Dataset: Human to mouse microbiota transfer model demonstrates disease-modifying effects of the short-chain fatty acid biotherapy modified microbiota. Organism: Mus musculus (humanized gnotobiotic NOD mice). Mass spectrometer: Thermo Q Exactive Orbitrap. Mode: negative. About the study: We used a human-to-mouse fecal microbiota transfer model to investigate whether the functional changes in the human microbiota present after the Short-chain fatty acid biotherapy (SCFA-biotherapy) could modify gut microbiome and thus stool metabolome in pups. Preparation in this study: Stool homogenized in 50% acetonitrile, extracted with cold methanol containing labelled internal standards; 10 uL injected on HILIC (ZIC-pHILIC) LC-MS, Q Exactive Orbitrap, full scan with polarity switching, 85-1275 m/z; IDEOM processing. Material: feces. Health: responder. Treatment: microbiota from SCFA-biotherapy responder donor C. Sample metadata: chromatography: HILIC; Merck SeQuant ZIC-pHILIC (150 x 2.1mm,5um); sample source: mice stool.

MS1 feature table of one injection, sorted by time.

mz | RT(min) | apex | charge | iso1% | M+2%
325.1602 | 5.12 | 5.4e5 | - | - | -
541.1756 | 5.12 | 4.9e5 | - | - | -
325.0926 | 5.14 | 9.2e5 | - | - | -
259.1552 | 5.14 | 6.9e5 | - | - | -
125.0607 | 5.14 | 6.8e5 | - | - | -
323.1249 | 5.14 | 5.7e5 | - | - | -
179.0700 | 5.14 | 5.1e5 | - | - | -
369.1770 | 5.14 | 4.4e5 | - | - | -
273.1470 | 5.14 | 3.9e5 | - | - | -
347.1357 | 5.15 | 2.0e6 | - | - | -
303.0899 | 5.15 | 1.3e6 | - | - | -
294.1467 | 5.15 | 7.4e5 | - | - | -
332.1148 | 5.15 | 7.1e5 | - | - | -
352.1766 | 5.15 | 6.5e5 | - | - | -
320.1140 | 5.15 | 6.4e5 | - | - | -
182.0822 | 5.15 | 5.4e5 | - | - | -
372.2150 | 5.15 | 5.1e5 | - | - | -
347.0772 | 5.15 | 4.9e5 | - | - | -
263.0921 | 5.15 | 4.1e5 | - | - | -
554.1398 | 5.17 | 1.7e6 | - | - | -
259.1301 | 5.17 | 1.2e6 | - | - | -
294.0978 | 5.17 | 1.2e6 | - | - | -
545.1277 | 5.17 | 1.2e6 | - | - | -
281.0668 | 5.17 | 1.1e6 | - | - | -
158.0947 | 5.17 | 9.8e5 | - | - | -
309.0978 | 5.17 | 7.9e5 | - | - | -
263.0584 | 5.17 | 6.8e5 | - | - | -
235.0621 | 5.17 | 6.7e5 | - | - | -
283.0822 | 5.17 | 6.6e5 | - | - | -
271.1186 | 5.17 | 6.2e5 | - | - | -
320.0772 | 5.17 | 6.2e5 | - | - | -
292.0829 | 5.17 | 5.8e5 | - | - | -
316.1510 | 5.17 | 5.6e5 | - | - | -
361.1391 | 5.17 | 5.2e5 | - | - | -
339.1071 | 5.17 | 5.2e5 | - | - | -
279.0515 | 5.17 | 5.0e5 | - | - | -
377.2902 | 5.17 | 4.8e5 | - | - | -
113.0243 | 5.17 | 4.1e5 | - | - | -
355.1029 | 5.17 | 3.9e5 | - | - | -
172.0980 | 5.17 | 3.9e5 | - | - | -
